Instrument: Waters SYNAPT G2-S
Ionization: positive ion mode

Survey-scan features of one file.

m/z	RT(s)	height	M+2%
130.065	138	2.1e5	-
233.092	138	5.4e4	-
182.129	139	5.3e4	-
257.081	140	3.2e5	-
433.113	140	2.8e4	-
455.095	140	2.1e4	-
163.039	140	9.1e3	-
123.044	140	8.5e3	-
471.068	140	8.2e3	-
450.139	140	7.7e3	-
226.144	144	3.1e4	-
208.094	145	2.3e4	-
186.113	145	1.4e4	-
271.060	146	1.7e5	-
893.175	146	1.2e4	-
447.092	147	4.6e5	3
301.070	147	1.6e4	-
344.207	147	1.2e4	-
469.073	147	9.6e3	-
478.106	147	8.5e3	-
503.118	148	1.8e4	-
316.212	149	1.9e4	-
234.149	150	1.5e4	-
273.076	152	6.4e4	-
230.139	152	3.3e4	-
449.108	152	3.1e4	-
252.120	152	1.7e4	-
212.128	152	9.6e3	-
316.212	153	3.5e4	-
505.097	153	1.7e4	-
226.144	156	7.6e3	-
206.081	159	8.0e3	-
239.139	160	4.4e4	2
134.097	160	2.4e4	-
305.111	160	1.5e4	-
197.129	160	1.2e4	-
242.139	160	1.0e4	-
271.060	161	1.2e5	-
226.144	161	7.6e3	-
191.118	163	2.1e4	-
289.116	164	1.8e4	-
252.159	164	1.1e4	-
162.092	164	8.4e3	-
267.136	168	1.6e4	-
220.064	169	4.5e4	4
175.148	169	2.5e4	-
145.991	169	1.3e4	4
170.118	170	8.9e3	-
309.144	172	3.4e4	-
177.164	172	2.7e4	1
411.199	172	1.9e4	4
275.091	173	1.6e4	-
149.060	173	1.0e4	-
271.060	174	2.9e4	-
273.076	176	2.1e4	-
146.060	177	1.1e4	-
118.065	177	9.5e3	-
186.113	180	1.6e4	-
200.128	181	1.3e4	-
240.121	181	8.5e3	-
416.264	182	2.2e4	4
131.049	185	2.8e4	-
103.055	185	1.6e4	-
273.076	187	1.1e4	-
297.145	188	9.7e4	2
255.134	188	1.3e4	-
192.102	188	1.2e4	-
319.126	188	1.0e4	-
372.238	191	1.9e4	2
238.144	193	1.1e4	-
278.137	193	1.0e4	-
156.066	193	8.8e3	-
287.055	196	1.3e4	-
239.139	201	2.2e4	-
134.097	201	1.1e4	-
216.139	208	7.1e4	-
201.115	208	1.2e4	-
150.092	209	2.4e4	-
245.096	212	4.7e4	-
519.113	213	1.4e4	-
175.149	213	1.3e4	-
409.183	213	9.4e3	4
335.022	217	8.4e3	-
255.065	218	6.7e4	2
281.150	222	1.1e4	-
270.170	223	1.3e5	1
252.160	223	8.9e4	-
292.152	223	2.9e4	2
177.128	223	2.4e4	-
235.133	223	1.0e4	-
135.117	223	8.7e3	-
299.055	224	9.2e3	-
234.149	226	2.7e4	-
397.183	241	1.6e4	-
195.138	241	1.6e4	-
255.065	267	1.8e5	1
257.081	270	8.3e3	-
445.113	280	1.5e4	4
374.254	287	1.4e4	-
285.076	314	1.5e4	-
505.097	317	7.9e3	-
251.162	319	8.7e4	-
259.097	326	9.0e4	-
149.060	326	1.7e4	-
298.201	327	1.8e4	-
705.381	329	3.6e4	7
374.253	329	2.5e4	-
513.186	335	1.1e4	-
244.154	343	8.5e3	-
285.076	344	1.3e4	-
398.253	345	2.5e4	-
271.060	347	1.9e4	-
1188.269	349	2.5e4	-
1188.330	349	2.4e4	-
1097.663	350	1.4e5	-
1097.722	350	1.4e5	-
1166.266	350	1.3e5	-
1097.780	350	1.3e5	-
1166.204	350	1.3e5	-
1036.794	350	1.3e5	-
1166.330	350	1.2e5	-
1097.841	350	1.2e5	-
1036.738	350	1.2e5	-
1166.142	350	1.1e5	-
1166.392	350	1.1e5	-
1097.545	350	1.0e5	-
1036.682	350	1.0e5	-
1097.899	350	1.0e5	-
1166.079	350	8.8e4	-
1036.626	350	8.7e4	-
1097.957	350	8.3e4	16
982.226	350	8.2e4	-
982.331	350	8.1e4	-
1097.487	350	8.0e4	-
982.277	350	7.8e4	-
1166.017	350	7.4e4	-
1037.016	350	7.1e4	-
982.172	350	6.7e4	-
1036.570	350	6.7e4	-
982.383	350	6.7e4	-
982.436	350	5.8e4	-
1098.017	350	5.8e4	-
1037.071	350	5.7e4	-
982.120	350	5.5e4	-
1166.579	350	5.5e4	-
1097.427	350	5.5e4	-
1165.953	350	5.0e4	-
1098.075	350	4.8e4	-
982.490	350	4.8e4	-
982.068	350	4.6e4	-
1036.515	350	4.5e4	-
1037.127	350	4.5e4	-
1166.643	350	4.3e4	-
933.164	350	3.8e4	-
933.214	350	3.7e4	-
933.264	350	3.7e4	-
982.542	350	3.5e4	-
1097.369	350	3.4e4	-
933.114	350	3.2e4	-
1166.704	350	3.0e4	-
933.314	350	3.0e4	-
1036.459	350	2.9e4	-
1165.892	350	2.8e4	-
1188.080	350	2.7e4	-
1188.142	350	2.7e4	-
1118.254	350	2.7e4	-
1118.310	350	2.7e4	-
982.015	350	2.6e4	-
933.065	350	2.6e4	-
1118.193	350	2.6e4	-
933.365	350	2.5e4	-
1188.207	350	2.5e4	-
1118.429	350	2.5e4	-
1098.191	350	2.3e4	-
933.414	350	2.3e4	-
1056.182	350	2.2e4	-
1118.487	350	2.2e4	-
1097.307	350	2.0e4	-
1188.394	350	1.8e4	-
982.647	350	1.8e4	-
1118.075	350	1.7e4	-
932.965	350	1.7e4	-
1118.605	350	1.5e4	-
933.516	350	1.5e4	-
888.871	350	1.4e4	-
888.824	350	1.4e4	-
1000.752	350	1.4e4	-
1000.701	350	1.3e4	-
1038.845	350	1.2e4	-
1168.577	350	1.2e4	-
888.920	350	1.2e4	-
888.726	350	1.2e4	-
1038.736	350	1.1e4	-
1103.662	350	1.1e4	-
1099.779	350	1.1e4	-
1103.544	350	1.0e4	-
1165.766	350	1.0e4	-
982.698	350	1.0e4	-
1172.515	350	9.9e3	-
1172.579	350	9.9e3	-
1103.484	350	9.6e3	-
1096.728	350	8.0e3	-
1100.134	351	1.8e4	-
981.964	351	1.6e4	-
888.776	351	1.3e4	-
1168.827	351	1.3e4	-
1038.960	351	1.2e4	-
1035.847	351	1.2e4	-
1168.764	351	1.2e4	-
1121.958	351	1.1e4	-
1099.720	351	9.7e3	-
984.330	351	8.9e3	-
1038.570	351	7.6e3	-
1101.309	352	1.0e5	-
1040.182	352	9.4e4	-
1101.369	352	9.1e4	-
1170.141	352	8.3e4	-
1170.205	352	8.2e4	-
1101.250	352	6.9e4	-
985.593	352	6.0e4	-
985.541	352	5.4e4	-
1101.192	352	5.3e4	-
985.435	352	4.5e4	-
936.264	352	3.2e4	-
936.314	352	3.2e4	-
1100.192	352	2.1e4	-
1122.136	352	1.1e4	-
984.436	352	9.3e3	-
1192.080	352	9.1e3	-
1192.017	352	8.6e3	-
1107.192	352	8.3e3	-
1045.793	352	7.8e3	-
1101.545	353	8.9e4	-
985.645	353	8.3e4	-
1039.347	353	5.4e4	-
985.752	353	5.2e4	-
1100.367	353	4.7e4	-
1100.306	353	3.7e4	-
1039.237	353	3.5e4	-
1101.075	353	2.8e4	-
1039.960	353	2.8e4	-
1101.016	353	2.7e4	-
1168.952	353	2.4e4	-
984.540	353	1.6e4	-
891.824	353	1.3e4	-
935.412	353	1.2e4	-
891.680	353	9.3e3	-
935.362	353	9.1e3	-
1038.680	353	8.8e3	-
1038.515	353	8.7e3	-
1192.395	353	7.6e3	-
1101.602	354	1.1e5	-
1039.403	354	8.9e4	-
1169.263	354	7.6e4	-
1100.602	354	7.4e4	-
1169.450	354	7.1e4	-
1100.661	354	6.8e4	-
1039.457	354	6.5e4	-
1100.426	354	6.3e4	-
1100.720	354	6.3e4	-
1169.390	354	6.2e4	-
985.856	354	4.7e4	-
984.749	354	4.2e4	-
1169.077	354	4.1e4	-
984.907	354	4.0e4	-
985.011	354	3.9e4	-
1039.792	354	3.0e4	-
1169.703	354	2.5e4	-
985.066	354	2.5e4	-
935.613	354	2.4e4	-
1039.180	354	2.2e4	-
935.561	354	2.1e4	-
984.592	354	2.1e4	-
935.663	354	2.1e4	-
985.171	354	2.0e4	-
935.511	354	2.0e4	-
935.464	354	1.6e4	-
936.714	354	1.4e4	-
891.871	354	1.3e4	-
891.775	354	1.1e4	-
935.962	354	8.5e3	-
986.120	355	1.5e4	-
1102.134	355	1.4e4	-
936.763	355	1.3e4	-
1099.544	355	1.2e4	-
1107.368	355	8.1e3	-
985.910	357	4.3e4	-
1100.547	358	1.5e5	-
1101.484	358	1.4e5	-
1170.328	358	1.3e5	-
1040.512	358	1.2e5	-
1040.403	358	1.1e5	-
1170.640	358	1.1e5	-
1170.702	358	1.1e5	-
1169.576	358	9.5e4	-
1169.196	358	9.4e4	-
984.799	358	9.3e4	-
1040.735	358	9.2e4	-
984.860	358	9.1e4	-
1169.136	358	8.7e4	-
1101.835	358	8.7e4	-
986.060	358	8.3e4	-
1039.291	358	8.3e4	-
1100.892	358	8.2e4	-
1102.019	358	8.1e4	-
1040.625	358	8.0e4	-
1100.962	358	7.6e4	-
985.697	358	7.4e4	-
984.957	358	6.6e4	-
1170.835	358	6.0e4	-
1039.845	358	6.0e4	-
1169.952	358	5.9e4	-
1168.389	358	4.7e4	-
1098.133	358	4.5e4	-
1169.824	358	3.6e4	-
1107.307	358	3.6e4	-
1098.299	358	3.4e4	-
1168.193	358	3.1e4	-
1122.196	358	2.9e4	-
985.277	358	2.7e4	-
1038.355	358	2.4e4	-
1098.603	358	2.2e4	-
1176.577	358	2.2e4	-
1175.388	358	1.9e4	-
1035.903	358	1.8e4	-
1170.269	359	1.8e5	-
1101.665	359	1.6e5	-
1100.776	359	9.7e4	-
1100.480	359	9.7e4	-
1040.682	359	9.3e4	-
1039.565	359	7.4e4	-
984.642	359	5.4e4	-
985.487	359	5.3e4	-
1169.892	359	5.0e4	-
1100.250	359	4.6e4	-
985.117	359	3.9e4	-
1168.504	359	3.8e4	-
1050.302	359	3.7e4	-
1107.422	359	3.1e4	-
1176.450	359	2.8e4	-
982.747	359	2.1e4	-
1040.959	359	2.0e4	-
1101.725	360	1.2e5	-
1039.515	360	8.6e4	-
984.697	360	5.2e4	-
1112.134	360	4.6e4	-
1122.310	360	4.0e4	-
1111.956	360	2.8e4	-
1106.361	360	2.7e4	-
1107.479	360	1.9e4	-
1101.428	361	1.2e5	-
1112.412	361	9.8e4	-
1181.892	361	7.5e4	-
1098.018	361	5.5e4	-
1176.757	361	4.0e4	-
1040.901	361	3.3e4	-
1167.077	361	2.3e4	-
1112.549	362	5.2e4	-
1182.081	362	4.3e4	-
1181.972	364	6.6e4	-
1112.189	364	5.5e4	-
1050.345	364	2.7e4	-
1040.457	364	2.3e4	-
1100.173	364	1.9e4	-
1181.707	365	3.8e4	-
1170.446	367	3.8e4	-
1036.730	367	3.1e4	-
1100.652	368	3.4e4	-
1040.179	368	3.2e4	-
1170.390	368	3.1e4	-
1040.070	368	2.5e4	-
1040.399	368	2.3e4	-
1101.010	368	9.0e3	-
982.381	368	9.0e3	-
995.333	368	8.7e3	-
1097.768	369	2.4e4	-
1101.621	369	2.3e4	-
1101.785	370	2.8e4	-
985.428	370	1.3e4	-
1100.722	371	8.0e3	-
1181.575	374	1.9e4	-
218.154	375	2.9e4	-
1097.831	375	1.9e4	-
1097.537	375	1.1e4	-
1040.774	376	2.2e4	-
1050.640	376	2.0e4	-
1036.629	376	1.2e4	-
1040.074	376	1.0e4	-
1036.459	376	7.7e3	-
1181.902	377	2.9e4	-
1165.955	377	1.9e4	-
1036.736	377	1.8e4	-
1112.192	377	1.7e4	-
1166.193	377	1.6e4	-
1036.948	377	1.6e4	-
1170.078	377	1.4e4	-
1169.016	377	1.3e4	-
1181.775	377	1.2e4	-
1040.610	377	1.1e4	-
1169.372	377	1.0e4	-
